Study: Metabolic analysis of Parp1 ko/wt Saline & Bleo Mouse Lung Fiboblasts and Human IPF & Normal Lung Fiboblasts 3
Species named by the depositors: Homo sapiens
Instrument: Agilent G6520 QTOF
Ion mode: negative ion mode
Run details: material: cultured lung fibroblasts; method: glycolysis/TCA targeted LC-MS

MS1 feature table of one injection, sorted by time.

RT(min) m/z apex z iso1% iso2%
9.56 684.604 8.3e2 - - -
9.59 790.226 1.7e3 1 40 -
9.59 406.209 1.0e3 - - -
9.59 299.001 8.7e2 - - -
9.59 117.017 8.6e2 - - -
9.61 284.267 1.3e3 - - -
9.61 410.128 7.1e2 - - -
9.62 172.959 9.3e2 - - -
9.66 285.104 1.8e3 - - -
9.66 176.043 1.3e3 - - -
9.66 279.231 1.0e3 - - -
9.69 273.001 9.4e2 - - -
9.71 292.061 2.4e3 - - -
9.71 109.040 1.8e3 - - -
9.71 402.163 7.6e2 - - -
9.72 147.066 1.8e3 - - -
9.72 242.081 1.3e3 - - -
9.72 134.048 1.0e3 - - -
9.74 177.037 7.4e2 - - -
9.76 242.078 1.6e3 - - -
9.76 261.133 8.9e2 - - -
9.77 407.201 1.3e3 - - -
9.77 308.031 1.0e3 - - -
9.77 269.246 8.1e2 - - -
9.79 171.137 1.4e3 - - -
9.79 171.101 8.5e2 - - -
9.81 227.066 8.9e2 - - -
9.81 136.891 8.1e2 - - -
9.82 121.033 1.0e3 - - -
9.82 129.091 9.3e2 - - -
9.86 187.099 8.9e2 - - -
9.86 1008.011 7.9e2 - - -
9.87 786.528 1.4e3 - - -
9.87 223.025 9.3e2 - - -
9.94 203.020 2.4e3 - - -
9.94 205.018 9.3e2 - - -
9.96 490.149 9.8e2 - - -
9.96 539.133 8.7e2 - - -
9.97 183.961 8.1e2 - - -
9.97 142.019 7.8e2 - - -
10.01 134.894 1.9e3 - - -
10.01 366.137 7.8e2 - - -
10.02 728.994 1.1e3 - - -
10.04 292.066 2.1e3 - - -
10.06 294.067 7.5e2 - - -
10.06 608.390 7.5e2 - - -
10.07 844.605 1.4e3 - - -
10.09 365.134 3.2e3 - - -
10.09 178.016 1.2e3 - - -
10.09 746.502 7.3e2 - - -
10.11 983.998 2.0e3 - - -
10.11 253.216 1.2e3 - - -
10.11 693.969 9.7e2 - - -
10.11 387.020 8.4e2 - - -
10.12 171.137 1.1e3 - - -
10.12 235.177 8.4e2 - - -
10.16 682.590 9.9e2 - - -
10.16 352.124 8.1e2 - - -
10.17 297.099 1.8e3 - - -
10.17 684.602 1.6e3 - - -
10.19 256.238 1.8e3 - - -
10.19 407.203 1.5e3 - - -
10.19 406.203 9.3e2 - - -
10.21 263.056 1.4e3 - - -
10.21 332.059 1.1e3 - - -
10.21 285.101 1.0e3 - - -
10.21 686.607 7.2e2 - - -
10.22 682.587 1.2e3 1 42 -
10.24 345.086 1.2e3 - - -
10.24 704.186 9.7e2 - - -
10.24 294.072 7.9e2 - - -
10.24 187.098 7.8e2 - - -
10.26 316.061 8.6e2 - - -
10.26 423.090 8.0e2 - - -
10.26 886.549 7.7e2 - - -
10.27 292.072 1.9e3 - - -
10.29 264.108 1.9e3 - - -
10.29 776.404 1.4e3 1 55 -
10.31 721.499 1.1e3 - - -
10.31 846.648 8.4e2 - - -
10.31 387.196 7.8e2 - - -
10.32 305.037 1.1e3 - - -
10.34 313.118 2.5e3 1 29 -
10.34 722.508 8.1e2 1 68 -
10.34 872.637 7.5e2 - - -
10.34 685.603 7.4e2 - - -
10.36 261.133 2.0e3 - - -
10.36 263.058 1.7e3 - - -
10.36 325.018 1.3e3 - - -
10.36 776.904 1.2e3 - - -
10.36 745.500 8.2e2 - - -
10.36 471.113 8.1e2 - - -
10.36 311.168 7.4e2 - - -
10.37 223.031 7.8e2 - - -
10.39 143.108 1.3e3 - - -
10.39 878.433 1.2e3 - - -
10.42 551.246 2.0e3 - - -
10.42 250.038 9.0e2 - - -
10.42 187.101 8.2e2 - - -
10.44 339.058 2.0e3 - - -
10.44 303.051 1.8e3 - - -
10.44 768.528 1.2e3 - - -
10.44 837.544 7.3e2 - - -
10.46 877.441 9.6e2 2 98 -
10.46 471.124 7.6e2 - - -
10.47 1042.043 1.3e3 - - -
10.47 268.076 1.0e3 - - -
10.49 217.009 2.8e3 - - -
10.49 325.105 9.1e2 - - -
10.51 880.264 7.5e2 - - -
10.52 578.342 7.8e2 - - -
10.54 250.092 1.9e3 - - -
10.54 704.191 1.4e3 - - -
10.54 287.980 1.3e3 - - -
10.54 250.041 9.8e2 - - -
10.54 437.086 8.2e2 - - -
10.56 135.031 1.7e3 - - -
10.56 202.054 1.6e3 - - -
10.56 395.100 1.3e3 - - -
10.56 227.113 1.2e3 - - -
10.56 552.247 8.7e2 - - -
10.56 769.526 8.3e2 - - -
10.57 242.080 2.5e3 - - -
10.57 361.044 2.4e3 - - -
10.57 425.107 1.1e3 - - -
10.57 345.091 1.1e3 - - -
10.59 195.033 1.5e3 - - -
10.59 299.000 1.1e3 - - -
10.59 863.245 7.4e2 - - -
10.59 277.050 7.4e2 - - -
10.59 470.255 7.2e2 - - -
10.61 217.006 2.9e3 - - -
10.61 345.086 1.4e3 - - -
10.61 728.359 9.9e2 1 54 -
10.61 329.094 8.4e2 - - -
10.62 216.053 2.6e3 - - -
10.62 766.519 8.1e2 - - -
10.64 132.048 1.5e3 - - -
10.66 361.046 2.2e3 - - -
10.66 118.968 7.7e2 - - -
10.67 419.001 7.7e2 - - -
10.69 78.959 1.6e3 - - -
10.69 763.433 7.8e2 - - -
10.71 273.018 2.1e3 - - -
10.71 152.995 1.6e3 - - -
10.71 298.995 1.2e3 - - -
10.71 688.123 1.1e3 - - -
10.71 292.076 1.1e3 - - -
10.71 325.017 1.0e3 - - -
10.72 509.043 3.4e3 - - -
10.72 181.964 2.3e3 - - -
10.72 567.002 2.0e3 - - -
10.72 183.962 1.2e3 - - -
10.72 419.007 7.7e2 - - -
10.72 407.211 7.1e2 - - -
10.74 968.003 1.3e3 - - -
10.76 935.965 1.4e3 - - -
10.76 568.999 1.4e3 - - -
10.76 221.014 1.3e3 - - -
10.76 511.041 1.1e3 - - -
10.76 437.265 8.5e2 - - -
10.76 125.010 7.9e2 - - -
10.76 682.923 7.2e2 - - -
10.77 189.009 1.3e3 - - -
10.77 316.062 9.1e2 - - -
10.77 583.253 8.0e2 - - -
10.79 582.256 2.8e3 1 27 43
10.79 626.957 1.3e3 - - -
10.81 114.020 2.8e3 - - -
10.81 217.009 2.1e3 - - -
10.81 391.918 1.5e3 - - -
10.81 624.961 1.1e3 - - -
10.82 449.875 1.8e3 - - -
10.82 604.236 1.8e3 1 39 -
10.82 628.232 9.5e2 1 39 -
10.82 684.912 8.8e2 - - -
10.82 275.004 8.2e2 - - -
10.82 212.021 7.5e2 - - -
10.84 546.280 3.4e3 1 27 -
10.84 181.966 2.5e3 - - -
10.84 621.753 9.8e2 - - -
10.84 683.704 7.9e2 - - -
10.86 447.878 2.8e3 - - -
10.86 283.084 1.1e3 - - -
10.86 503.842 1.0e3 - - -
10.86 679.714 7.4e2 - - -
10.86 759.147 7.3e2 - - -
10.87 445.881 2.3e3 - - -
10.87 505.837 1.5e3 - - -
10.87 626.223 1.4e3 1 35 -
10.87 563.794 1.0e3 - - -
10.87 507.837 9.8e2 - - -
10.87 623.751 8.9e2 - - -
10.87 146.865 8.8e2 - - -
10.87 565.794 7.9e2 - - -
10.87 625.748 7.3e2 - - -
10.89 602.223 1.5e3 - - -
10.89 580.239 1.3e3 - - -
10.89 286.924 1.3e3 - - -
10.89 330.919 1.2e3 - - -
10.89 507.831 1.1e3 - - -
10.89 262.061 7.5e2 - - -
10.91 258.920 1.9e3 - - -
10.91 189.006 1.3e3 - - -
10.91 741.666 7.4e2 - - -
10.92 681.708 1.0e3 - - -
10.92 739.666 7.8e2 - - -
10.92 973.496 7.4e2 - - -
10.94 172.957 2.3e3 - - -
10.96 232.925 1.8e3 - - -
10.96 982.269 7.7e2 - - -
10.96 144.868 7.6e2 - - -
10.97 154.946 1.3e3 - - -
10.97 312.905 8.1e2 - - -
11.01 162.837 7.2e2 - - -
11.02 496.266 2.2e3 1 26 -
11.02 520.266 1.9e3 1 33 -
11.04 267.070 8.9e2 - - -
11.04 364.910 8.7e2 - - -
11.04 757.979 7.3e2 - - -
11.06 197.807 1.7e3 - - -
11.06 884.007 8.0e2 - - -
11.07 270.973 1.7e3 - - -
11.07 118.968 1.2e3 - - -
11.07 1007.983 9.7e2 - - -
11.07 146.867 8.1e2 - - -
11.07 185.052 7.4e2 - - -
11.09 1005.968 2.4e3 - - -
11.09 199.037 2.4e3 - - -
11.09 755.982 2.2e3 - - -
11.09 286.932 1.4e3 - - -
11.09 935.965 8.8e2 - - -
11.11 300.036 3.0e3 - - -
11.11 160.061 1.7e3 - - -
11.11 440.676 1.5e3 - - -
11.11 130.050 1.5e3 - - -
11.11 215.047 1.1e3 - - -
11.11 199.804 9.2e2 - - -
11.11 116.034 7.3e2 - - -
11.12 148.982 3.1e3 - - -
11.12 226.968 1.2e3 - - -
11.12 186.043 1.2e3 - - -
11.12 195.810 1.2e3 - - -
11.12 300.986 9.2e2 - - -
11.12 304.943 8.7e2 - - -
11.14 208.844 3.0e3 - - -
11.14 154.880 2.1e3 - - -
11.14 1012.028 7.2e2 - - -
11.16 386.713 3.0e3 - - -
11.16 324.761 2.9e3 - - -
11.16 212.838 2.0e3 - - -
11.16 96.921 1.7e3 - - -
11.16 160.059 1.5e3 - - -
11.16 624.538 8.7e2 - - -
11.17 384.716 3.0e3 - - -
11.17 564.583 2.7e3 - - -
11.17 506.624 2.3e3 - - -
11.17 330.752 2.0e3 - - -
11.17 440.678 2.0e3 - - -
11.17 383.113 1.9e3 - - -
11.17 388.711 1.8e3 - - -
11.17 448.666 1.8e3 - - -
11.17 498.636 1.6e3 - - -
11.17 556.594 1.4e3 - - -
11.17 382.719 1.4e3 - - -
11.17 566.576 1.0e3 - - -
11.17 88.041 1.0e3 - - -
11.17 274.790 9.1e2 - - -
11.19 618.547 3.1e3 - - -
11.19 620.544 3.1e3 - - -
11.19 736.462 1.5e3 1 41 74
11.19 680.500 1.4e3 - - -
11.19 734.465 1.1e3 1 65 -
11.19 800.411 1.0e3 - - -
11.19 852.379 1.0e3 - - -
11.19 566.581 9.5e2 - - -
11.19 972.285 9.5e2 - - -
11.19 192.957 8.8e2 - - -
11.19 508.620 8.3e2 - - -
11.19 232.921 8.0e2 - - -
11.19 823.396 7.9e2 1 78 -
11.19 647.527 7.6e2 - - -
11.19 648.530 7.5e2 - - -
11.19 856.374 7.5e2 - - -
11.19 278.059 7.2e2 - - -
11.21 792.423 2.8e3 - - -
11.21 798.414 2.3e3 - - -
11.21 678.503 2.2e3 - - -
11.21 276.061 1.9e3 - - -
11.21 174.016 1.8e3 - - -
11.21 622.541 1.8e3 - - -
11.21 676.506 1.7e3 - - -
11.21 616.550 1.6e3 - - -
11.21 790.426 1.5e3 - - -
11.21 674.510 1.4e3 - - -
11.21 968.298 1.2e3 - - -
11.21 1028.255 1.1e3 - - -
11.21 970.298 1.1e3 - - -
11.21 854.377 1.0e3 - - -
11.21 1030.248 9.2e2 - - -
11.21 1024.035 8.8e2 - - -
11.21 1026.253 8.6e2 - - -
11.21 682.501 8.4e2 - - -
11.22 254.079 3.5e3 1 18 36
11.22 129.021 2.7e3 - - -
11.22 146.080 2.6e3 - - -
11.22 174.018 1.8e3 - - -
11.22 335.030 9.5e2 - - -
11.22 912.333 9.1e2 - - -
11.22 966.287 8.0e2 - - -
11.22 732.467 7.4e2 - - -
11.24 137.034 1.0e3 - - -
11.26 248.836 1.2e3 - - -
11.26 185.043 8.3e2 - - -
11.26 424.708 7.8e2 - - -
11.27 294.840 7.9e2 - - -
11.27 252.830 7.8e2 - - -
11.29 292.844 1.5e3 - - -
11.29 250.835 1.0e3 - - -
11.31 290.848 1.3e3 - - -
11.31 300.103 1.2e3 - - -
11.31 272.879 8.7e2 - - -
11.31 274.878 8.4e2 - - -
11.31 253.215 7.5e2 - - -
11.32 89.024 2.5e3 - - -
11.32 316.890 2.5e3 - - -
11.32 480.891 1.2e3 - - -
11.32 298.921 9.2e2 - - -
11.32 354.879 7.3e2 - - -
11.34 314.892 2.1e3 - - -
11.34 316.886 1.8e3 - - -
11.34 301.097 1.4e3 - - -
11.34 536.853 8.7e2 - - -
11.34 444.897 8.6e2 - - -
11.36 201.037 2.9e3 - - -
11.36 378.928 1.2e3 - - -
11.36 256.851 7.8e2 - - -
11.36 644.814 7.7e2 - - -
11.36 318.885 7.4e2 - - -
11.37 241.216 8.5e2 - - -
11.39 185.994 2.1e3 - - -
11.39 644.893 1.4e3 - - -
11.39 691.969 1.3e3 - - -
11.39 538.857 9.0e2 - - -
11.39 240.054 8.3e2 - - -
11.39 456.849 8.0e2 - - -
11.39 364.894 7.8e2 - - -
11.41 210.038 1.9e3 - - -
11.41 450.092 1.2e3 - - -
11.41 261.056 9.7e2 - - -
11.41 419.063 8.0e2 - - -
11.42 398.893 1.3e3 - - -
11.42 726.875 1.1e3 - - -
11.42 678.804 9.3e2 - - -
11.44 668.936 1.2e3 - - -
11.44 462.929 7.5e2 - - -
11.44 232.886 7.4e2 - - -
11.46 258.930 1.8e3 - - -
11.46 396.895 1.4e3 - - -
11.46 620.858 8.7e2 - - -
11.46 186.033 8.3e2 - - -
11.46 504.856 7.6e2 - - -
11.47 562.899 1.5e3 - - -
11.47 702.853 9.9e2 - - -
11.47 284.267 9.5e2 - - -
11.47 1052.302 9.3e2 2 89 -
11.47 1058.288 8.2e2 2 83 -
11.47 507.113 7.2e2 - - -
11.49 422.937 2.2e3 - - -
11.49 504.940 2.0e3 - - -
11.49 560.898 1.5e3 - - -
11.49 1058.301 1.4e3 - - -
11.49 1058.050 1.3e3 2 67 -
11.49 642.899 1.3e3 - - -
11.49 321.128 8.8e2 - - -
11.49 784.831 8.3e2 - - -
11.51 340.933 2.8e3 - - -
11.51 478.896 1.3e3 - - -
11.51 362.894 9.6e2 - - -
11.51 290.846 7.9e2 - - -
11.51 171.099 7.2e2 - - -
11.52 608.906 1.4e3 - - -
11.52 378.931 1.1e3 - - -
11.52 241.218 9.7e2 - - -
11.52 460.935 9.1e2 - - -
11.52 143.104 8.7e2 - - -
11.52 211.064 8.7e2 - - -
11.52 298.925 8.0e2 - - -
11.52 174.931 7.2e2 - - -
11.54 666.933 2.2e3 - - -
11.54 176.044 1.6e3 - - -
11.54 748.937 1.3e3 - - -
11.54 444.899 1.1e3 - - -
11.54 201.034 7.5e2 - - -
11.56 417.031 1.3e3 - - -
11.56 692.956 1.2e3 - - -
11.56 267.024 1.1e3 - - -
11.56 528.898 1.1e3 - - -
11.56 784.851 8.8e2 - - -
11.56 157.010 8.5e2 - - -
